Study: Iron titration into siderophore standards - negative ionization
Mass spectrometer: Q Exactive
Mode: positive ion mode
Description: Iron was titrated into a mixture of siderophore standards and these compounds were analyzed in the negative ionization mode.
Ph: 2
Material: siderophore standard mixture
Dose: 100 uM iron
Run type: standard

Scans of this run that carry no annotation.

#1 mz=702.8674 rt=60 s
[430.9140[6]; 362.9265[20]; 294.9389[5]; 226.9517[100]; 216.9226[2]; 158.9642[52]; 90.9772[40]; 80.9484[2]]

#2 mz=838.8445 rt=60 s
[560.0775[1]; 498.9022[1]; 430.9146[17]; 362.9268[20]; 318.6752[1]; 294.9397[4]; 226.9516[100]; 216.9229[2]; 197.9745[1]; 158.9642[47]; 128.8478[1]; 90.9772[32]; 80.9487[2]]

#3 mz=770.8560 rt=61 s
[430.9138[12]; 362.9258[21]; 294.9381[4]; 226.9516[100]; 158.9642[46]; 90.9772[37]]

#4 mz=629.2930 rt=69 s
[529.2905[8]; 501.2303[100]; 483.2195[8]; 357.1771[7]; 339.1671[10]; 331.1612[32]; 312.2218[7]; 312.1928[9]; 242.1122[8]; 226.1182[7]; 185.0918[7]; 171.0770[26]; 169.0974[16]; 157.0972[7]; 155.0815[6]; 141.1020[10]; 127.0865[10]; 86.0605[22]]

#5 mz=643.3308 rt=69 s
[643.3257[100]; 607.3028[8]; 543.3075[26]; 525.2952[5]; 525.2155[5]; 508.2723[12]; 497.2220[3]; 490.2605[4]; 443.2105[6]; 346.7498[3]; 312.2269[3]; 312.1976[5]; 312.1681[4]; 312.1367[3]; 92.8684[3]; 84.0817[3]; 82.9266[3]; 78.0468[3]]

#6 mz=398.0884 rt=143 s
[398.0884[100]; 387.2430[3]; 313.0349[4]; 312.1429[9]; 312.1068[8]; 312.0638[4]; 301.0359[13]; 273.7832[3]; 265.0763[3]; 228.0202[3]; 201.0319[4]; 199.0177[15]; 166.9901[5]; 112.9103[3]; 78.0365[4]; 78.0327[7]; 78.0277[5]; 78.0215[3]]

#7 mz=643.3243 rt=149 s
[643.3238[100]; 543.3066[39]; 525.2932[6]; 525.2198[7]; 508.2670[13]; 443.2099[5]; 426.1770[4]; 356.6764[4]; 312.1816[5]; 312.1520[9]; 312.1227[8]; 231.8443[4]; 229.1170[4]; 185.2326[4]; 94.9156[4]; 78.0355[5]; 78.0318[4]]

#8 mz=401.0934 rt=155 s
[401.0951[100]; 383.1244[79]; 373.1021[7]; 341.1133[13]; 323.1027[15]; 312.1571[11]; 312.1271[10]; 312.0971[9]; 299.1035[9]; 281.0922[20]; 226.0504[8]; 225.0171[12]; 181.0284[8]; 173.9932[8]; 140.9960[11]; 131.9960[8]; 116.9862[8]; 78.0332[7]]

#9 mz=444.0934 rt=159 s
[403.0916[7]; 398.0885[100]; 313.0367[4]; 312.1402[2]; 312.1115[3]; 309.0410[4]; 301.0364[13]; 287.0235[3]; 283.0259[5]; 265.0158[2]; 241.0155[4]; 224.0123[3]; 216.0201[2]; 201.0333[4]; 199.0169[12]; 185.0009[3]; 166.9908[3]; 78.0323[2]]

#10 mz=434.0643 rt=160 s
[398.0887[100]; 333.0238[4]; 313.0365[4]; 312.1219[3]; 312.0937[3]; 309.0414[3]; 301.0360[11]; 283.0252[5]; 265.0161[3]; 241.0145[3]; 224.9958[3]; 214.0027[3]; 210.0089[3]; 199.0169[13]; 182.0139[3]; 166.9907[2]; 157.9900[4]; 112.0758[3]]

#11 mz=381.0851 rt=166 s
[342.1158[50]; 341.1122[87]; 323.1026[45]; 299.1049[39]; 298.0710[12]; 281.0920[100]; 279.0771[12]; 256.0612[16]; 244.0613[12]; 238.0495[12]; 236.0714[16]; 226.0496[41]; 211.0390[12]; 199.0395[33]; 181.0286[58]; 169.0287[14]; 116.9863[35]; 98.9760[46]]

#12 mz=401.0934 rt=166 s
[401.0951[100]; 383.1246[61]; 373.1006[6]; 341.1124[17]; 323.1030[11]; 323.0667[7]; 299.1006[8]; 281.0914[18]; 280.0615[6]; 226.0493[10]; 225.0164[9]; 203.0316[5]; 201.0177[12]; 198.0176[6]; 181.0274[9]; 143.0119[6]; 140.9954[11]; 98.9755[7]]
